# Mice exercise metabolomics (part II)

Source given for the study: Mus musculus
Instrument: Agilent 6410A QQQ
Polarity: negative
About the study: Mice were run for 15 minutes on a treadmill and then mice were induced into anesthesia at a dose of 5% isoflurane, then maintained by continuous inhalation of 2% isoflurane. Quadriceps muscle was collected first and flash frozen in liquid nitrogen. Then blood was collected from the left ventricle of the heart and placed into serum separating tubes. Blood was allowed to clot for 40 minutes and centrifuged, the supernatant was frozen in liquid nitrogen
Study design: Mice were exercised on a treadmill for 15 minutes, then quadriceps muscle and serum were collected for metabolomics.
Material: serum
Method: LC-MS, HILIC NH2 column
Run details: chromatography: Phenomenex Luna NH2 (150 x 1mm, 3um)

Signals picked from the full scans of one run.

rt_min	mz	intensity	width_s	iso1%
23.75	256.239	7.9e2	24	-
23.75	199.808	7.3e2	9	-
23.76	156.950	1.3e3	6	-
23.76	297.825	1.3e3	9	-
23.76	285.050	9.6e2	18	-
23.78	261.063	1.7e3	31	-
23.78	285.109	1.1e3	12	-
23.78	194.937	1.1e3	10	-
23.78	198.962	1.0e3	12	-
23.80	272.888	1.5e3	6	-
23.81	289.914	1.1e3	22	-
23.83	196.910	1.4e3	29	-
23.83	177.046	8.5e2	16	-
23.85	276.937	1.7e3	27	-
23.85	331.923	1.4e3	70	-
23.85	230.921	1.0e3	20	-
23.85	318.890	1.0e3	20	-
23.85	211.936	9.9e2	17	-
23.85	199.810	8.2e2	12	-
23.86	395.871	1.2e3	49	-
23.86	489.280	7.5e2	20	-
23.88	249.041	2.1e3	48	21
23.88	152.942	7.9e2	48	-
23.90	260.923	1.5e3	47	-
23.90	194.907	1.1e3	11	-
23.91	311.913	1.9e3	36	-
23.91	248.976	1.0e3	29	-
23.93	274.883	1.2e3	11	-
23.93	475.846	1.0e3	85	-
23.93	192.072	9.9e2	13	-
23.93	294.891	8.4e2	8	-
23.95	287.916	2.2e3	72	-
23.95	160.844	1.4e3	14	-
23.95	398.865	1.2e3	29	-
23.95	195.038	7.8e2	33	-
23.96	177.043	9.9e2	14	-
23.96	294.895	7.9e2	36	-
23.96	442.868	7.3e2	8	-
23.98	209.937	2.3e3	14	-
23.98	880.023	9.0e2	135	-
23.98	331.106	7.2e2	7	-
24.00	197.815	1.3e3	15	-
24.01	156.952	1.3e3	7	-
24.03	283.269	1.5e3	16	28
24.03	290.909	9.0e2	9	-
24.05	155.948	1.5e3	12	-
24.06	259.923	2.2e3	17	-
24.06	186.977	1.2e3	28	-
24.06	248.978	1.1e3	6	-
24.08	259.928	2.0e3	16	-
24.08	209.943	1.9e3	10	-
24.08	174.064	1.0e3	74	-
24.08	212.933	7.9e2	23	-
24.10	370.870	1.2e3	23	-
24.11	257.828	1.1e3	10	-
24.11	160.848	1.1e3	12	-
24.13	311.918	2.2e3	6	-
24.13	398.868	1.2e3	36	-
24.13	198.963	1.2e3	8	-
24.13	274.889	1.2e3	9	-
24.13	299.827	1.1e3	31	-
24.13	380.910	1.1e3	56	-
24.13	456.835	9.8e2	70	-
24.13	329.930	9.8e2	20	-
24.15	578.822	9.6e2	56	-
24.15	476.845	8.9e2	91	-
24.16	249.045	1.9e3	15	-
24.16	208.076	1.3e3	53	-
24.16	195.818	1.1e3	12	-
24.16	395.876	9.7e2	6	-
24.16	503.279	9.6e2	102	-
24.16	211.942	8.6e2	10	-
24.20	157.128	1.5e3	29	-
24.20	255.826	1.2e3	37	-
24.20	290.908	1.0e3	20	-
24.20	473.850	7.5e2	104	-
24.21	500.841	7.9e2	58	-
24.23	261.061	1.7e3	21	-
24.23	253.022	1.1e3	47	-
24.23	256.242	7.9e2	23	-
24.25	195.814	1.2e3	60	-
24.25	352.864	1.2e3	55	-
24.25	199.809	1.1e3	30	-
24.25	191.026	9.5e2	38	-
24.25	212.932	7.8e2	11	-
24.26	230.921	1.2e3	24	-
24.26	248.975	1.1e3	14	-
24.26	116.966	1.0e3	32	-
24.26	365.893	8.2e2	53	-
24.28	370.875	1.0e3	43	-
24.28	339.037	8.0e2	6	-
24.30	366.891	1.5e3	26	-
24.30	274.885	1.3e3	7	-
24.31	259.923	1.8e3	11	-
24.31	155.950	1.8e3	32	-
24.31	285.103	1.5e3	24	-
24.31	193.058	1.3e3	41	-
24.33	332.919	2.2e3	68	-
24.33	414.883	1.3e3	9	-
24.35	174.064	1.0e3	18	-
24.36	209.938	2.3e3	33	-
24.38	156.949	1.7e3	34	-
24.38	289.914	1.1e3	36	-
24.38	439.879	1.0e3	29	-
24.38	219.850	1.0e3	51	-
24.38	503.284	7.8e2	13	-
24.40	276.936	1.7e3	14	-
24.40	257.823	1.2e3	34	-
24.40	487.283	9.8e2	24	-
24.41	162.842	1.0e3	33	-
24.43	338.900	1.8e3	34	-
24.43	197.812	1.5e3	17	-
24.43	255.827	1.1e3	7	-
24.46	274.885	1.2e3	18	-
24.48	332.922	2.0e3	43	-
24.50	194.910	1.2e3	26	-
24.50	806.991	1.0e3	308	-
24.50	390.887	7.9e2	10	-
24.51	176.049	2.0e3	34	-
24.51	196.907	1.6e3	31	-
24.51	380.909	1.3e3	34	-
24.51	395.873	1.2e3	73	-
24.51	456.833	8.8e2	26	46
24.51	173.081	7.6e2	21	-
24.53	249.041	2.1e3	34	-
24.53	260.924	1.7e3	33	-
24.53	197.810	1.5e3	6	-
24.55	534.814	1.5e3	125	-
24.55	253.022	9.3e2	6	-
24.56	440.878	2.1e3	45	-
24.56	352.863	9.2e2	15	-
24.58	276.938	1.6e3	19	-
24.58	160.846	1.3e3	32	-
24.58	194.940	1.1e3	21	-
24.60	313.912	1.7e3	62	-
24.60	248.051	7.2e2	8	-
24.61	256.240	8.2e2	28	-
24.63	287.914	2.1e3	6	-
24.63	329.925	1.1e3	57	-
24.63	209.071	9.1e2	43	-
24.63	59.017	8.5e2	38	-
24.66	311.913	1.8e3	32	-
24.66	283.269	1.5e3	36	-
24.66	255.825	1.1e3	10	-
24.66	412.828	9.2e2	115	-
24.66	339.036	8.7e2	22	-
24.66	372.970	7.9e2	9	-
24.66	171.141	7.7e2	26	-
24.68	366.890	1.4e3	7	-
24.68	186.975	1.0e3	12	-
24.68	285.052	8.2e2	5	-
24.68	441.877	8.1e2	61	-
24.70	208.075	1.7e3	34	-
24.70	397.869	1.5e3	75	-
24.70	174.063	8.3e2	18	-
24.70	212.935	8.1e2	19	-
24.71	259.926	1.9e3	24	-
24.71	299.825	1.1e3	24	-
24.71	219.848	1.1e3	8	-
24.71	191.023	9.8e2	13	-
24.71	456.839	9.1e2	18	45
24.73	325.022	1.1e3	21	-
24.73	293.897	8.0e2	6	-
24.76	260.929	1.4e3	11	-
24.76	439.880	1.1e3	27	-
24.76	398.872	8.9e2	4	-
24.78	311.918	1.9e3	9	-
24.78	338.906	1.8e3	12	17
24.78	156.955	1.6e3	12	-
24.78	299.830	1.0e3	7	-
24.80	332.925	1.8e3	9	-
24.80	261.066	1.6e3	13	-
24.80	283.275	1.5e3	7	-
24.80	518.857	1.1e3	16	-
24.80	397.875	1.1e3	8	-
24.80	329.932	9.9e2	9	-
24.80	339.040	9.7e2	22	-
24.85	310.913	2.1e3	7	-
24.85	255.830	1.4e3	10	-
24.85	116.968	1.0e3	11	-
24.86	214.918	2.2e3	19	-
24.86	196.907	1.5e3	10	-
24.86	211.934	1.0e3	18	-
24.90	194.942	1.1e3	19	-
24.90	289.915	9.7e2	9	-
24.91	370.871	1.1e3	16	-
24.91	398.867	9.7e2	12	-
24.91	115.080	8.1e2	8	-
24.91	263.061	7.9e2	8	-
24.91	270.943	7.4e2	15	-
24.91	143.111	7.3e2	7	-
24.93	260.923	1.5e3	13	-
24.95	157.128	1.6e3	28	-
24.95	272.891	1.4e3	14	-
24.95	397.870	1.4e3	106	-
24.95	285.053	1.3e3	11	-
24.95	193.059	1.2e3	17	-
24.95	198.961	1.1e3	14	-
24.96	337.902	2.3e3	18	-
24.96	197.814	1.5e3	30	-
